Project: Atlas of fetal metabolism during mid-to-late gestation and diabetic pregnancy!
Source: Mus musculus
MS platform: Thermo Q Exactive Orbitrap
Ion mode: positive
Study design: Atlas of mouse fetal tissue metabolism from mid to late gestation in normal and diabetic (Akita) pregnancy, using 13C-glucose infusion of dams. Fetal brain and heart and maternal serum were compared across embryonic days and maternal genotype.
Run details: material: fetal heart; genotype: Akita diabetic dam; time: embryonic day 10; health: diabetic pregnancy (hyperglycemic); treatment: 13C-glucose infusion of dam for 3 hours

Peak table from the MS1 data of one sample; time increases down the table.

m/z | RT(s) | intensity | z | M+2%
212.086 | 457 | 8.1e4 | - | -
185.032 | 457 | 7.8e4 | - | -
302.145 | 457 | 7.5e4 | - | -
219.039 | 457 | 6.0e4 | - | -
323.144 | 457 | 5.8e4 | - | -
146.933 | 457 | 5.4e4 | - | -
133.044 | 457 | 5.3e4 | - | -
268.102 | 457 | 5.1e4 | - | -
618.180 | 457 | 4.3e4 | - | -
170.117 | 457 | 3.8e4 | - | -
85.048 | 457 | 3.5e4 | - | -
286.150 | 457 | 3.1e4 | - | -
385.207 | 457 | 2.9e4 | - | -
74.024 | 457 | 2.7e4 | - | -
274.122 | 457 | 2.3e4 | - | -
278.124 | 460 | 3.9e5 | 1 | -
149.023 | 460 | 2.9e5 | - | -
156.053 | 460 | 1.3e5 | - | -
272.171 | 460 | 1.2e5 | - | -
156.082 | 460 | 1.0e5 | - | -
231.133 | 460 | 9.9e4 | - | -
295.113 | 460 | 8.6e4 | - | -
344.147 | 460 | 7.7e4 | - | -
167.033 | 460 | 7.1e4 | - | -
191.091 | 460 | 6.1e4 | - | -
301.133 | 460 | 5.4e4 | - | -
173.080 | 460 | 3.7e4 | - | -
97.991 | 460 | 1.9e4 | - | -
219.097 | 463 | 3.3e5 | - | -
157.074 | 463 | 1.8e5 | - | -
365.104 | 463 | 1.3e5 | - | -
330.072 | 463 | 1.3e5 | - | -
161.128 | 463 | 8.2e4 | - | -
222.107 | 463 | 6.9e4 | - | -
318.128 | 463 | 3.9e4 | - | -
296.089 | 463 | 3.8e4 | - | -
190.070 | 466 | 3.3e5 | - | -
360.149 | 466 | 3.1e5 | 1 | -
265.023 | 466 | 2.3e5 | - | -
361.182 | 466 | 1.4e5 | - | -
156.055 | 466 | 1.3e5 | - | -
156.083 | 466 | 1.1e5 | - | -
310.055 | 466 | 9.2e4 | - | -
212.104 | 466 | 9.1e4 | - | -
266.122 | 466 | 7.9e4 | - | -
352.100 | 466 | 5.3e4 | - | -
182.045 | 466 | 5.2e4 | - | -
657.272 | 466 | 4.9e4 | - | -
270.063 | 466 | 4.8e4 | - | -
282.049 | 466 | 4.6e4 | - | -
156.102 | 466 | 4.3e4 | - | -
276.083 | 466 | 3.7e4 | - | -
324.148 | 466 | 3.4e4 | - | -
310.175 | 466 | 2.9e4 | - | -
208.117 | 469 | 2.4e5 | - | -
315.157 | 469 | 2.4e5 | - | -
291.084 | 469 | 2.1e5 | 1 | -
491.155 | 469 | 1.8e5 | - | -
214.137 | 469 | 1.5e5 | - | -
293.091 | 469 | 1.4e5 | - | -
156.024 | 469 | 1.0e5 | - | -
233.076 | 469 | 9.4e4 | - | -
301.142 | 469 | 7.4e4 | - | -
209.121 | 469 | 6.6e4 | - | -
316.076 | 469 | 4.5e4 | - | -
184.038 | 473 | 4.1e5 | - | -
471.139 | 473 | 2.9e5 | 1 | -
477.160 | 473 | 2.0e5 | - | -
629.250 | 473 | 1.7e5 | - | -
109.060 | 473 | 1.6e5 | - | -
148.012 | 473 | 1.3e5 | - | -
184.034 | 473 | 1.2e5 | - | -
493.121 | 473 | 1.1e5 | 1 | -
435.126 | 473 | 9.2e4 | - | -
499.141 | 473 | 8.8e4 | - | -
184.027 | 473 | 7.7e4 | - | -
87.044 | 473 | 6.3e4 | - | -
441.147 | 473 | 6.0e4 | - | -
211.127 | 473 | 5.2e4 | - | -
210.124 | 473 | 5.2e4 | - | -
150.059 | 473 | 4.9e4 | - | -
317.136 | 473 | 3.6e4 | - | -
149.045 | 473 | 3.3e4 | - | -
490.175 | 473 | 3.1e4 | - | -
399.128 | 476 | 3.4e5 | - | -
102.055 | 476 | 1.5e5 | - | -
249.107 | 476 | 7.4e4 | - | -
146.980 | 476 | 7.1e4 | - | -
355.114 | 476 | 6.8e4 | - | -
112.087 | 476 | 6.1e4 | - | -
196.080 | 476 | 5.1e4 | - | -
377.149 | 476 | 5.1e4 | - | -
91.784 | 476 | 4.8e4 | - | -
513.137 | 476 | 4.4e4 | - | -
421.110 | 476 | 3.9e4 | - | -
71.073 | 476 | 3.9e4 | - | -
168.123 | 476 | 3.1e4 | - | -
114.055 | 476 | 2.5e4 | - | -
389.120 | 479 | 3.1e5 | - | -
184.057 | 479 | 2.8e5 | - | -
799.240 | 479 | 2.4e5 | 1 | 18
353.107 | 479 | 2.1e5 | 1 | -
124.999 | 479 | 2.0e5 | - | -
183.875 | 479 | 1.9e5 | - | -
184.091 | 479 | 1.8e5 | - | -
148.066 | 479 | 1.2e5 | - | -
114.091 | 479 | 1.1e5 | - | -
504.322 | 479 | 9.4e4 | - | -
550.204 | 479 | 9.1e4 | - | -
578.225 | 479 | 8.8e4 | - | -
153.077 | 479 | 7.8e4 | - | -
263.049 | 479 | 7.7e4 | - | -
149.043 | 479 | 4.7e4 | - | -
422.203 | 479 | 4.4e4 | - | -
103.058 | 479 | 4.4e4 | - | -
248.169 | 479 | 4.2e4 | - | -
356.031 | 479 | 4.2e4 | - | -
548.170 | 479 | 4.0e4 | - | -
150.047 | 479 | 3.8e4 | - | -
148.036 | 479 | 3.6e4 | - | -
113.000 | 479 | 3.5e4 | - | -
146.081 | 479 | 1.9e4 | - | -
203.113 | 482 | 2.9e5 | - | -
184.086 | 482 | 2.7e5 | - | -
184.093 | 482 | 2.2e5 | - | -
184.051 | 482 | 1.9e5 | - | -
359.147 | 482 | 1.5e5 | - | -
318.047 | 482 | 1.5e5 | - | -
297.587 | 482 | 1.4e5 | - | -
148.041 | 482 | 1.2e5 | - | -
501.112 | 482 | 7.2e4 | - | -
86.096 | 482 | 6.9e4 | - | -
274.102 | 482 | 4.5e4 | - | -
340.027 | 482 | 4.4e4 | - | -
166.107 | 482 | 4.3e4 | - | -
117.066 | 482 | 4.0e4 | - | -
83.061 | 482 | 3.1e4 | - | -
157.097 | 482 | 2.5e4 | - | -
136.051 | 485 | 2.9e5 | - | -
175.107 | 485 | 2.2e5 | - | -
285.118 | 485 | 2.1e5 | - | -
359.167 | 485 | 2.0e5 | - | -
222.028 | 485 | 1.6e5 | - | -
79.022 | 485 | 1.2e5 | - | -
351.109 | 485 | 8.0e4 | - | -
417.142 | 485 | 6.9e4 | - | -
183.872 | 485 | 6.5e4 | - | -
582.208 | 485 | 6.0e4 | - | -
473.136 | 485 | 5.1e4 | - | -
276.195 | 485 | 4.8e4 | - | -
423.181 | 485 | 4.6e4 | - | -
331.068 | 485 | 4.3e4 | - | -
330.169 | 485 | 3.9e4 | - | -
162.098 | 485 | 3.2e4 | - | -
144.065 | 488 | 3.5e5 | - | -
168.043 | 488 | 2.5e5 | - | -
428.178 | 488 | 1.8e5 | - | -
373.162 | 488 | 1.4e5 | - | -
156.083 | 488 | 1.0e5 | - | -
218.149 | 488 | 9.1e4 | - | -
381.102 | 488 | 9.0e4 | - | -
384.113 | 488 | 7.4e4 | - | -
336.139 | 488 | 6.6e4 | - | -
246.079 | 488 | 6.4e4 | - | -
339.092 | 488 | 5.9e4 | - | -
403.156 | 488 | 5.0e4 | - | -
284.032 | 488 | 4.5e4 | - | -
387.190 | 488 | 4.1e4 | - | -
331.171 | 488 | 3.9e4 | - | -
177.100 | 488 | 3.8e4 | - | -
207.159 | 488 | 3.7e4 | - | -
358.121 | 488 | 3.7e4 | - | -
381.149 | 488 | 3.6e4 | - | -
156.050 | 488 | 3.4e4 | - | -
198.084 | 491 | 1.5e5 | - | -
246.155 | 491 | 1.5e5 | - | -
158.044 | 491 | 1.3e5 | - | -
249.053 | 491 | 1.1e5 | - | -
402.153 | 491 | 9.6e4 | - | -
250.050 | 491 | 8.1e4 | - | -
88.040 | 491 | 6.9e4 | - | -
404.160 | 491 | 5.4e4 | - | -
188.128 | 491 | 4.1e4 | - | -
162.053 | 491 | 4.0e4 | - | -
248.160 | 491 | 3.9e4 | - | -
329.148 | 491 | 3.5e4 | - | -
82.052 | 491 | 2.8e4 | - | -
162.021 | 491 | 2.6e4 | - | -
236.072 | 491 | 2.3e4 | - | -
178.035 | 491 | 1.7e4 | - | -
137.054 | 494 | 1.7e5 | - | -
184.008 | 494 | 1.2e5 | - | -
156.070 | 494 | 1.0e5 | - | -
238.091 | 494 | 6.6e4 | - | -
116.034 | 494 | 6.5e4 | - | -
198.036 | 494 | 5.8e4 | - | -
271.103 | 494 | 5.2e4 | - | -
456.199 | 494 | 5.0e4 | - | -
178.008 | 494 | 4.7e4 | - | -
276.166 | 494 | 2.7e4 | - | -
